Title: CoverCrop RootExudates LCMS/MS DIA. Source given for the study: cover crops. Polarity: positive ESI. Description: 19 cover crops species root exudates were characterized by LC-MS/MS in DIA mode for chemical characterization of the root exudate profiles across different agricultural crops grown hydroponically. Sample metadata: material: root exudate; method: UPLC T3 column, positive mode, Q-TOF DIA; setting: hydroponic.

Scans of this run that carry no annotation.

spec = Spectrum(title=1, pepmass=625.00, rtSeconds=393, ms2=[(84.9599,57),(91.0544,54),(105.0342,63),(112.1125,63),(121.0285,99),(123.0899,61),(149.0237,914),(150.0269,76),(171.0054,55),(177.1036,89),(189.0557,63),(201.0471,73),(207.0656,826),(208.0689,95),(229.0475,454),(230.0507,54),(265.1074,289),(279.0940,83),(287.2486,148),(336.1790,52),(367.1159,187),(373.2188,67),(421.1830,134),(453.1153,562),(454.1192,122),(455.1683,145),(461.1418,279),(462.1452,61),(513.1365,79),(541.1685,247),(542.1713,66),(565.3546,70),(569.1278,179),(571.1779,1000),(572.1815,272),(573.1833,53)])

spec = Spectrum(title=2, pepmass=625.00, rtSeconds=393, ms2=[(84.9600,74),(91.0539,70),(105.0336,64),(112.1124,76),(121.0283,124),(123.0906,107),(149.0236,1000),(150.0276,83),(177.1026,101),(189.0551,80),(201.0471,89),(207.0656,998),(208.0688,116),(229.0476,493),(248.1631,74),(265.1075,357),(279.0939,92),(287.2487,262),(367.1166,154),(369.1688,92),(369.2538,62),(373.2186,101),(421.1841,158),(453.1151,515),(454.1194,109),(455.1689,201),(461.1419,350),(462.1459,75),(527.1531,67),(541.1682,299),(542.1713,76),(565.3558,87),(569.1268,473),(570.1292,125),(571.1785,613),(572.1819,153)])

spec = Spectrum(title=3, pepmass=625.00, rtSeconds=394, ms2=[(84.9603,74),(105.0338,69),(121.0285,124),(123.0906,129),(149.0236,959),(150.0269,70),(177.1039,88),(189.0557,92),(201.0472,91),(205.1695,81),(207.0656,1000),(208.0693,123),(229.0472,401),(265.1075,368),(279.0937,90),(287.2488,346),(288.2512,68),(317.2196,78),(355.0820,71),(367.1180,91),(369.1677,238),(373.2191,116),(413.1231,82),(421.1841,151),(453.1155,345),(454.1188,76),(455.1687,202),(461.1420,317),(462.1455,68),(527.1528,76),(541.1681,311),(542.1716,76),(565.3550,81),(569.1268,898),(570.1295,237),(571.1778,235)])

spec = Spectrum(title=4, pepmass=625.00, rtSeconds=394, ms2=[(105.0342,56),(121.0287,96),(123.0897,111),(149.0236,703),(150.0275,56),(189.0561,80),(201.0473,59),(205.1697,67),(207.0657,793),(208.0693,91),(229.0478,311),(265.1079,269),(279.0939,73),(287.2486,281),(288.2520,59),(317.2195,61),(345.1330,59),(355.0816,69),(369.1675,297),(370.1711,54),(371.1711,67),(373.2212,92),(413.1237,88),(421.1846,103),(453.1154,214),(455.1689,172),(461.1422,212),(527.1523,59),(541.1683,234),(542.1718,56),(565.3559,61),(569.1264,1000),(570.1305,278),(571.1294,58),(585.0951,62),(591.1097,57)])

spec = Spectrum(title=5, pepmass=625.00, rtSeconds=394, ms2=[(84.9602,44),(121.0287,77),(123.0914,69),(149.0237,604),(150.0274,51),(189.0560,68),(201.0474,55),(205.1697,49),(207.0656,680),(208.0694,81),(229.0476,284),(265.1074,232),(279.0947,62),(287.2489,205),(317.2202,50),(355.0816,68),(369.1678,329),(370.1712,70),(371.1701,74),(373.2187,87),(403.2105,46),(413.1243,92),(416.3170,68),(421.1830,83),(453.1151,199),(454.1198,46),(455.1682,142),(461.1423,182),(502.2058,54),(527.1528,44),(541.1680,159),(569.1268,1000),(570.1298,269),(571.1300,66),(585.0960,64),(591.1078,49)])

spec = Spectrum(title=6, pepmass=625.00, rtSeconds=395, ms2=[(105.0339,46),(121.0285,75),(123.0888,63),(149.0236,625),(150.0271,52),(189.0556,79),(201.0473,58),(207.0658,724),(208.0694,83),(229.0475,311),(247.0976,46),(265.1077,258),(279.0938,66),(287.2489,145),(355.0815,65),(369.1674,326),(370.1710,64),(371.1692,93),(373.2188,102),(403.2118,48),(413.1238,97),(416.3162,163),(417.3198,46),(421.1824,86),(453.1155,274),(454.1182,61),(455.1678,130),(461.1423,204),(462.1461,45),(502.2054,71),(541.1681,131),(569.1266,1000),(570.1292,261),(571.1304,59),(585.0948,62),(591.1072,50)])

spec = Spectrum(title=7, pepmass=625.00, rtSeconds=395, ms2=[(84.9597,63),(105.0346,60),(121.0289,98),(149.0237,821),(150.0269,61),(189.0553,98),(201.0466,66),(207.0657,943),(208.0687,107),(229.0475,407),(247.0978,66),(265.1075,413),(279.0941,84),(287.2491,106),(305.0995,70),(355.0829,71),(369.1674,316),(370.1712,67),(371.1696,115),(373.2191,146),(390.3116,99),(413.1242,105),(416.3162,377),(417.3198,105),(421.1822,117),(453.1153,425),(454.1187,90),(455.1678,145),(461.1421,312),(462.1448,66),(502.2051,91),(541.1681,119),(569.1267,1000),(570.1298,261),(571.1324,64),(585.0931,62)])

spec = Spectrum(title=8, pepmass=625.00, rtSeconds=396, ms2=[(84.9600,78),(112.1127,73),(121.0285,99),(149.0237,899),(150.0270,71),(189.0555,124),(201.0474,81),(207.0657,1000),(208.0695,111),(229.0478,383),(247.0976,71),(265.1076,593),(266.1105,87),(279.0936,95),(287.2485,62),(305.0999,118),(332.1288,66),(349.1988,76),(369.1675,277),(371.1695,117),(373.2195,215),(390.3119,170),(413.1245,99),(416.3164,550),(417.3189,137),(421.1847,158),(425.1580,97),(453.1158,510),(454.1189,113),(455.1682,124),(461.1424,460),(462.1453,90),(502.2064,94),(541.1682,107),(569.1268,733),(570.1292,178)])

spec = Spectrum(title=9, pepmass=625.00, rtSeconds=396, ms2=[(84.9600,83),(112.1128,96),(121.0286,115),(149.0235,921),(150.0273,68),(189.0553,147),(201.0471,110),(207.0652,1000),(208.0688,107),(229.0474,319),(247.0967,78),(265.1074,722),(266.1113,100),(279.0939,117),(305.0998,159),(331.1973,70),(349.1993,76),(369.1671,195),(371.1689,67),(373.2186,255),(390.3115,206),(403.2114,72),(413.1241,84),(416.3154,512),(417.3184,139),(421.1838,203),(425.1575,167),(453.1154,520),(454.1180,116),(455.1673,117),(461.1412,549),(462.1453,118),(502.2058,77),(541.1672,115),(569.1254,396),(570.1293,98)])

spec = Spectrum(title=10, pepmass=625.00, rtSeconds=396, ms2=[(84.9599,87),(91.0543,75),(107.0498,105),(112.1129,100),(121.0286,107),(135.0806,86),(149.0236,920),(189.0554,158),(201.0467,95),(207.0657,1000),(208.0688,124),(229.0473,269),(247.0975,77),(265.1073,835),(266.1105,125),(279.0938,106),(305.0996,198),(331.1970,84),(349.1983,80),(369.1673,161),(373.2194,288),(379.2090,76),(390.3106,176),(416.3158,337),(417.3190,88),(421.1844,202),(425.1573,273),(453.1157,517),(454.1180,106),(455.1677,126),(461.1419,610),(461.2585,78),(462.1451,121),(483.1262,111),(541.1688,147),(569.1271,179)])

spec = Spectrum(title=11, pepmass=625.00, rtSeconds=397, ms2=[(84.9602,102),(91.0543,85),(107.0496,140),(112.1123,137),(115.0541,79),(121.0286,108),(135.0811,107),(149.0236,965),(189.0553,161),(201.0470,107),(207.0655,1000),(208.0687,120),(229.0476,291),(247.0970,79),(265.1077,840),(266.1100,118),(279.0938,122),(305.0998,207),(347.1831,76),(349.1976,90),(359.1891,82),(369.1676,140),(373.2188,317),(379.2107,88),(390.3119,110),(416.3152,172),(421.1849,226),(425.1577,356),(453.1153,535),(454.1187,116),(455.1671,132),(461.1415,558),(462.1452,108),(483.1264,294),(541.1677,154),(569.1282,79)])

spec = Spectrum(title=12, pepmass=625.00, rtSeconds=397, ms2=[(84.9602,105),(91.0544,94),(107.0496,149),(112.1123,155),(115.0547,83),(121.0291,121),(135.0802,103),(149.0238,1000),(189.0559,168),(201.0476,128),(207.0659,993),(208.0694,127),(229.0480,339),(265.1076,752),(266.1115,115),(279.0950,150),(303.2041,85),(305.0999,177),(349.1986,97),(369.1673,104),(373.2194,329),(379.2084,83),(415.1919,97),(421.1831,189),(425.1572,405),(426.1618,87),(453.1158,475),(454.1188,107),(455.1674,117),(461.1419,490),(461.2657,93),(462.1458,93),(483.1261,501),(484.1300,121),(502.2061,85),(541.1683,147)])

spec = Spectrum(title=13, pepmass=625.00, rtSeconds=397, ms2=[(84.9598,100),(91.0543,88),(105.0339,86),(107.0498,95),(112.1125,143),(115.0544,95),(121.0285,106),(135.0807,88),(149.0235,1000),(189.0557,159),(201.0470,146),(207.0654,931),(208.0688,111),(229.0472,357),(265.1070,584),(266.1106,83),(279.0946,144),(303.2035,95),(305.0992,108),(349.1955,95),(359.1891,86),(367.1155,91),(373.2185,268),(415.1959,130),(421.1843,193),(425.1564,377),(426.1589,82),(447.2918,95),(453.1150,375),(455.1685,107),(461.1414,395),(483.1252,622),(484.1292,136),(491.2618,95),(502.2049,81),(541.1677,106)])

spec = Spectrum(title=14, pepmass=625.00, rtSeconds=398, ms2=[(84.9602,126),(91.0542,97),(105.0337,153),(112.1126,155),(115.0545,99),(121.0282,121),(122.0603,109),(133.0872,84),(149.0238,1000),(189.0556,161),(201.0477,151),(207.0657,949),(208.0688,108),(229.0476,361),(247.0992,84),(265.1075,531),(279.0935,158),(303.2039,104),(341.1580,84),(349.1974,108),(367.1156,105),(373.2184,265),(415.1945,181),(421.1837,186),(425.1573,396),(426.1582,87),(447.2910,116),(453.1160,345),(455.1687,133),(461.1422,393),(461.2664,117),(483.1260,640),(484.1297,134),(491.2627,89),(502.2065,95),(541.1700,84)])

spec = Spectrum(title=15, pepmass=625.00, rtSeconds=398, ms2=[(77.0391,143),(79.0547,143),(84.9603,144),(91.0541,111),(105.0338,346),(112.1124,155),(115.0544,132),(121.0287,124),(122.0605,336),(149.0238,987),(159.0807,193),(189.0562,176),(201.0473,151),(207.0658,1000),(208.0698,113),(229.0477,342),(265.1076,568),(279.0943,183),(303.2049,101),(305.1011,95),(313.1803,141),(341.1580,145),(349.1977,129),(367.1187,138),(373.2196,254),(415.1955,205),(421.1859,176),(425.1577,435),(447.2920,199),(453.1165,287),(455.1678,187),(461.1426,427),(461.2692,159),(462.1464,93),(483.1260,514),(484.1300,119)])

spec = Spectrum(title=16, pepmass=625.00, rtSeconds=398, ms2=[(77.0392,279),(79.0546,285),(84.9601,160),(91.0548,178),(105.0337,684),(112.1124,177),(115.0547,161),(122.0603,804),(149.0236,1000),(159.0807,480),(189.0556,188),(201.0468,198),(203.1069,146),(204.1384,178),(207.0656,998),(229.0476,292),(249.1964,171),(265.1071,679),(279.0944,220),(309.1314,147),(313.1798,377),(329.1363,164),(341.1566,215),(349.1964,160),(369.1659,163),(373.2175,214),(401.2132,273),(415.1935,171),(421.1812,160),(425.1569,425),(447.2918,274),(453.1158,276),(455.1677,293),(461.1417,545),(461.2656,188),(483.1261,354)])

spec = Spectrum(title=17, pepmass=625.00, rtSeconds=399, ms2=[(77.0392,302),(79.0546,350),(84.9601,124),(91.0546,134),(105.0341,848),(115.0548,127),(122.0606,1000),(149.0239,688),(159.0807,528),(167.1177,135),(185.0967,136),(189.0547,121),(201.0467,137),(203.1069,159),(204.1387,221),(207.0658,743),(229.0476,160),(249.1964,224),(265.1079,579),(279.0950,157),(303.1672,209),(309.1315,168),(313.1804,444),(329.1364,190),(331.1908,125),(341.1583,176),(369.1675,206),(401.2146,655),(402.2182,130),(425.1575,211),(447.2921,294),(453.1160,206),(455.1681,295),(461.1422,425),(461.2679,169),(483.1265,129)])

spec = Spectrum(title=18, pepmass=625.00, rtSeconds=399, ms2=[(77.0388,224),(79.0544,268),(84.9599,74),(91.0546,77),(105.0340,637),(115.0547,75),(122.0604,774),(149.0238,428),(159.0808,355),(167.1178,117),(185.0964,91),(189.0552,75),(201.0469,81),(203.1061,98),(204.1390,173),(207.0656,431),(229.0469,77),(249.1964,185),(265.1075,358),(279.0938,96),(303.1684,415),(309.1314,136),(313.1802,270),(329.1366,142),(331.1896,78),(341.1575,74),(369.1667,195),(401.2145,1000),(402.2181,196),(403.2153,85),(425.1589,79),(447.2924,187),(453.1151,141),(455.1678,171),(461.1418,250),(461.2686,101)])

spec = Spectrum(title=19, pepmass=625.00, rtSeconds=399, ms2=[(77.0390,113),(79.0548,151),(84.9601,39),(91.0544,36),(105.0340,340),(122.0604,424),(149.0238,217),(159.0806,141),(167.1178,54),(185.0964,36),(189.0548,42),(201.0468,43),(203.1069,37),(204.1390,98),(207.0655,226),(229.0478,36),(249.1962,100),(265.1071,182),(279.0939,46),(303.1683,490),(304.1711,82),(305.0997,35),(309.1318,83),(313.1800,115),(329.1365,69),(367.1194,37),(369.1671,163),(397.1840,40),(401.2146,1000),(402.2182,188),(403.2147,57),(447.2920,120),(453.1159,78),(455.1681,73),(461.1419,112),(461.2676,46)])

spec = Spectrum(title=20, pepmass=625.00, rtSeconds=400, ms2=[(77.0388,74),(79.0545,90),(84.9598,28),(91.0543,27),(105.0340,204),(122.0603,251),(149.0236,142),(159.0804,57),(167.1180,29),(201.0467,30),(204.1380,53),(207.0653,146),(249.1959,57),(265.1073,116),(279.0943,33),(303.1678,620),(304.1712,105),(309.1304,58),(313.1796,50),(329.1360,36),(367.1183,37),(369.1668,174),(370.1714,36),(374.3165,30),(375.3015,54),(397.1831,33),(401.2141,1000),(401.4171,34),(402.2175,185),(403.2174,48),(447.2916,104),(453.1158,48),(455.1684,36),(461.1410,71),(461.2679,33),(609.3822,25)])

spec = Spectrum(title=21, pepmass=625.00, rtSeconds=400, ms2=[(77.0391,48),(79.0548,56),(105.0338,129),(122.0604,153),(149.0237,113),(159.0805,25),(201.0476,29),(204.1391,37),(207.0656,114),(240.2324,36),(249.1958,28),(265.1075,94),(279.0945,32),(303.1683,746),(303.3448,23),(304.1719,123),(309.1312,48),(313.1797,22),(367.1169,44),(369.1671,194),(370.1713,40),(374.3160,35),(375.3019,116),(376.3046,27),(397.1835,31),(401.2147,1000),(401.4175,36),(402.2182,192),(403.2169,46),(447.2923,121),(448.2974,29),(453.1156,31),(455.1697,29),(461.1424,54),(461.2669,32),(502.2051,24)])

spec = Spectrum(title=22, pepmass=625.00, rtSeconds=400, ms2=[(77.0391,33),(79.0546,38),(84.9601,28),(105.0337,93),(122.0605,96),(149.0238,110),(193.1332,27),(201.0475,31),(207.0656,121),(211.1447,27),(240.2325,63),(265.1080,93),(279.0946,30),(293.2220,46),(303.1678,855),(303.3444,27),(304.1718,144),(309.1318,37),(367.1179,56),(369.1671,206),(370.1706,41),(374.3160,36),(375.3013,234),(376.3043,53),(397.1826,29),(401.2145,1000),(401.4173,35),(402.2180,179),(403.2175,44),(447.2924,184),(448.2971,41),(455.1701,27),(461.1420,51),(461.2664,31),(502.2060,28),(557.2195,27)])

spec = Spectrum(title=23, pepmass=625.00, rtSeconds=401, ms2=[(84.9598,38),(91.0547,33),(105.0339,80),(122.0601,65),(149.0238,127),(193.1335,55),(201.0467,40),(207.0655,147),(211.1442,54),(229.0476,34),(240.2325,100),(265.1077,111),(279.0946,50),(293.2225,96),(303.1680,1000),(304.1713,154),(309.1318,36),(341.1572,36),(345.1313,48),(349.1989,40),(367.1180,65),(369.1669,206),(370.1703,41),(374.3160,36),(375.3008,488),(376.3034,113),(401.2144,973),(402.2179,174),(403.2173,49),(447.2921,320),(448.2966,71),(461.1418,60),(461.2686,44),(502.2058,34),(557.2209,55),(613.1536,33)])

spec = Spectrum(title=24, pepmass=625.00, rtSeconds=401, ms2=[(84.9599,61),(91.0549,50),(105.0340,91),(112.1122,41),(149.0234,168),(193.1332,102),(201.0473,75),(207.0652,225),(211.1445,97),(229.0476,52),(240.2321,132),(265.1071,152),(279.0946,78),(293.2227,174),(303.1677,1000),(304.1707,153),(309.1315,42),(333.2124,42),(341.1566,63),(345.1318,112),(349.1974,64),(367.1175,73),(369.1667,189),(375.3003,877),(376.3034,205),(401.2141,803),(402.2175,154),(403.2136,54),(447.2332,40),(447.2923,601),(448.2975,151),(461.1421,76),(461.2693,55),(502.2043,52),(557.2209,116),(613.1525,50)])

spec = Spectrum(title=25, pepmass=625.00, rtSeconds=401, ms2=[(84.9602,84),(91.0545,62),(105.0340,91),(112.1126,59),(149.0237,217),(193.1331,111),(201.0471,93),(207.0653,293),(211.1446,114),(229.0473,76),(240.2324,103),(265.1077,198),(279.0944,110),(293.2225,199),(303.1678,696),(304.0975,74),(304.1715,111),(309.1313,60),(333.2129,58),(341.1571,73),(345.1315,151),(349.1974,89),(367.1216,66),(369.1685,126),(375.3009,1000),(376.3036,231),(401.2146,471),(402.2190,85),(403.2145,66),(447.2928,969),(448.2971,216),(461.1432,87),(461.2714,74),(502.2064,75),(557.2214,134),(613.1533,71)])

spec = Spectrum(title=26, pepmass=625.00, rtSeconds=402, ms2=[(84.9598,73),(91.0547,55),(105.0336,63),(112.1126,54),(133.0868,53),(145.0746,65),(149.0234,185),(187.0755,77),(193.1332,58),(201.0467,87),(207.0655,263),(211.1450,72),(229.0474,72),(246.1459,73),(265.1072,186),(279.0941,98),(293.2223,108),(303.1670,248),(304.0968,88),(309.1319,69),(333.2119,57),(341.1578,53),(345.1312,120),(349.1969,73),(369.1686,52),(375.3005,548),(376.3028,118),(401.2135,157),(447.2923,1000),(448.2964,217),(461.1410,58),(461.2692,52),(489.2576,52),(502.2050,97),(557.2203,87),(613.1533,67)])

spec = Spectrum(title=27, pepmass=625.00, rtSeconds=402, ms2=[(84.9595,62),(91.0548,52),(105.0340,49),(112.1128,47),(115.0547,45),(145.0755,101),(149.0236,165),(187.0755,153),(201.0467,73),(207.0657,242),(226.0509,44),(227.1533,78),(229.0478,74),(246.1469,137),(265.1073,183),(279.0936,80),(293.2221,51),(303.1661,96),(304.0970,101),(309.1307,67),(309.2317,92),(315.1595,53),(333.2135,54),(345.1320,70),(349.1972,58),(375.3009,228),(376.3037,52),(401.2112,51),(407.1121,177),(447.2339,44),(447.2925,1000),(448.2959,218),(461.2671,51),(502.2046,141),(503.2111,54),(613.1528,53)])

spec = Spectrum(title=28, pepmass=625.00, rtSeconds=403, ms2=[(84.9600,58),(91.0545,51),(105.0338,40),(112.1124,46),(115.0552,45),(145.0756,164),(149.0238,175),(187.0755,215),(201.0474,77),(207.0653,248),(227.1534,117),(229.0477,74),(242.9550,58),(246.1463,182),(265.1074,202),(279.0938,76),(304.0969,83),(309.1315,74),(309.2324,153),(315.1589,64),(325.0334,77),(333.2146,48),(339.1561,67),(349.1968,41),(375.3007,80),(401.0940,76),(403.0988,58),(407.1114,530),(408.1145,82),(423.0842,50),(447.2924,1000),(448.2964,211),(502.2049,222),(503.2108,62),(541.1708,40),(613.1539,49)])

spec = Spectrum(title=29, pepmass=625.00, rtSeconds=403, ms2=[(84.9598,58),(91.0543,51),(112.1123,46),(133.0863,42),(145.0757,237),(149.0235,186),(187.0755,226),(201.0471,65),(207.0655,282),(220.9730,77),(227.1539,173),(229.0480,73),(242.9544,92),(246.1467,205),(265.1071,217),(279.0934,69),(304.0968,61),(309.1314,61),(309.2323,234),(310.2362,52),(315.1599,65),(319.0158,67),(325.0323,128),(333.2146,51),(339.1567,108),(401.0940,147),(403.0987,49),(407.1108,763),(408.1145,133),(409.1101,47),(423.0845,72),(447.2925,1000),(448.2964,217),(462.2127,42),(502.2048,208),(503.2101,63)])

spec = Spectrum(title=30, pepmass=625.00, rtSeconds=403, ms2=[(84.9600,48),(91.0548,53),(145.0759,266),(149.0232,204),(187.0753,164),(198.9650,46),(201.0463,78),(207.0652,295),(220.9725,100),(227.1537,191),(229.0470,67),(230.0970,57),(236.9381,47),(242.9548,102),(246.1467,187),(265.1068,216),(279.0943,78),(302.0812,49),(309.2323,257),(310.2354,62),(319.0160,85),(325.0326,146),(333.2158,46),(339.1569,151),(401.0938,173),(403.1005,50),(407.1107,823),(408.1143,140),(409.1098,50),(423.0850,80),(447.2922,1000),(448.2964,216),(453.1155,79),(462.2135,47),(502.2047,171),(503.2097,46)])

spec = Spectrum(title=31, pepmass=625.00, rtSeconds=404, ms2=[(84.9601,44),(91.0546,47),(112.1124,47),(145.0759,199),(149.0238,217),(187.0753,74),(201.0476,72),(207.0654,268),(220.9727,81),(227.1539,140),(229.0471,58),(230.0965,87),(242.9545,84),(246.1466,137),(265.1071,193),(276.1014,40),(279.0940,79),(302.0810,87),(309.2321,202),(310.2358,43),(319.0155,67),(320.0918,67),(325.0330,128),(333.2155,44),(339.1561,177),(401.0946,151),(407.1110,713),(408.1142,122),(409.1101,41),(423.0846,68),(447.2924,1000),(448.2955,213),(453.1156,127),(460.3169,41),(502.2044,143),(541.1693,41)])

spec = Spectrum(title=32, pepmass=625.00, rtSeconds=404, ms2=[(84.9599,44),(91.0543,44),(112.1123,43),(145.0759,121),(149.0235,223),(150.0913,58),(201.0469,66),(207.0652,256),(209.2016,40),(220.9727,58),(227.1544,79),(229.0474,62),(230.0965,132),(242.9544,75),(246.1460,86),(265.1076,165),(276.1018,60),(279.0936,75),(287.1729,183),(302.0811,129),(309.2326,118),(319.0150,53),(320.0919,101),(325.0330,102),(333.2159,46),(339.1548,198),(401.0940,116),(407.1107,612),(408.1144,102),(423.0848,62),(447.2921,1000),(448.2958,214),(453.1151,153),(460.3174,93),(502.2044,132),(513.2805,60)])

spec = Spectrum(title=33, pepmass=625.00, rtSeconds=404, ms2=[(84.9601,43),(91.0550,47),(101.0350,67),(112.1124,45),(145.0764,59),(147.0556,77),(149.0237,196),(150.0919,64),(183.1124,54),(201.0468,50),(207.0658,231),(229.0474,59),(230.0969,185),(242.9551,50),(246.1466,48),(265.1071,149),(276.1023,82),(279.0937,59),(287.1732,812),(288.1760,141),(300.1574,50),(302.0814,188),(309.2331,61),(320.0922,148),(325.0332,73),(331.2361,49),(339.1537,179),(401.0943,78),(407.1112,486),(408.1145,75),(447.2927,1000),(448.2963,215),(453.1158,137),(460.3164,139),(502.2051,115),(513.2814,88)])

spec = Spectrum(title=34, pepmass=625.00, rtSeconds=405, ms2=[(91.0545,20),(101.0349,67),(147.0558,51),(149.0237,68),(150.0915,22),(183.1125,51),(201.0469,22),(205.0951,24),(207.0658,83),(229.0476,23),(230.0968,96),(265.1075,55),(265.1909,39),(276.1023,49),(279.0938,21),(287.1733,1000),(287.3449,39),(288.1767,171),(302.0818,97),(320.0922,78),(331.2356,40),(339.1502,84),(374.3521,23),(401.0948,22),(402.3114,27),(407.1107,138),(408.1147,22),(447.2927,426),(448.2961,92),(453.1153,34),(460.3166,61),(502.2050,45),(513.2817,42)])

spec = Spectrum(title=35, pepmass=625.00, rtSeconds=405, ms2=[(101.0347,105),(147.0557,53),(149.0237,48),(183.1129,74),(205.0955,33),(207.0657,66),(230.0969,94),(265.1075,43),(265.1912,58),(276.1025,50),(287.1732,1000),(288.1765,166),(289.1776,27),(302.0812,85),(320.0919,72),(331.2357,44),(339.1489,81),(374.3163,22),(402.3106,26),(407.1111,72),(447.2926,359),(448.2961,76),(460.3163,40),(502.2055,30),(513.2813,22)])

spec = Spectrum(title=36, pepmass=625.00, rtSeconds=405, ms2=[(101.0351,77),(147.0557,25),(149.0240,22),(183.1132,53),(205.0956,22),(207.0661,32),(230.0973,41),(265.1075,22),(265.1914,43),(276.1026,24),(287.1732,1000),(288.1758,138),(302.0820,36),(320.0920,31),(339.1494,47),(374.3200,25),(447.2931,176),(448.2961,37)])

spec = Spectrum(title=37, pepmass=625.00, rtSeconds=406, ms2=[(101.0350,61),(183.1131,42),(207.0656,24),(230.0971,20),(265.1077,25),(265.1915,35),(287.1733,1000),(288.1765,168),(339.1502,30),(447.2927,113),(448.2961,24),(511.1577,33)])

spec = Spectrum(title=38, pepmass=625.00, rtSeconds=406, ms2=[(101.0348,47),(149.0234,31),(183.1133,34),(207.0659,31),(265.1073,47),(265.1914,29),(287.1736,1000),(288.1767,148),(339.1510,23),(447.2925,88),(511.1575,103),(512.1607,25)])

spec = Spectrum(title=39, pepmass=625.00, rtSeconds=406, ms2=[(101.0348,41),(149.0235,72),(183.1134,28),(207.0656,60),(265.1073,119),(265.1916,24),(287.1730,1000),(288.1758,144),(339.1529,20),(447.2926,84),(511.1577,278),(512.1613,76)])

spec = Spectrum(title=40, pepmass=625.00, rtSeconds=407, ms2=[(91.0548,27),(101.0353,61),(149.0237,347),(150.0274,28),(183.1134,48),(189.0559,32),(205.0962,21),(207.0657,258),(208.0692,30),(229.0477,21),(247.0584,24),(265.1076,577),(265.1915,39),(265.2726,21),(266.1113,89),(279.0940,20),(287.0900,52),(287.1737,880),(287.3452,35),(288.1770,158),(289.1832,24),(301.2175,24),(329.1366,25),(339.1536,42),(374.3166,22),(383.1830,52),(447.2929,189),(448.2970,42),(453.1158,52),(502.2056,32),(511.1577,1000),(511.2777,20),(512.1609,258),(513.1661,46),(527.1328,46)])
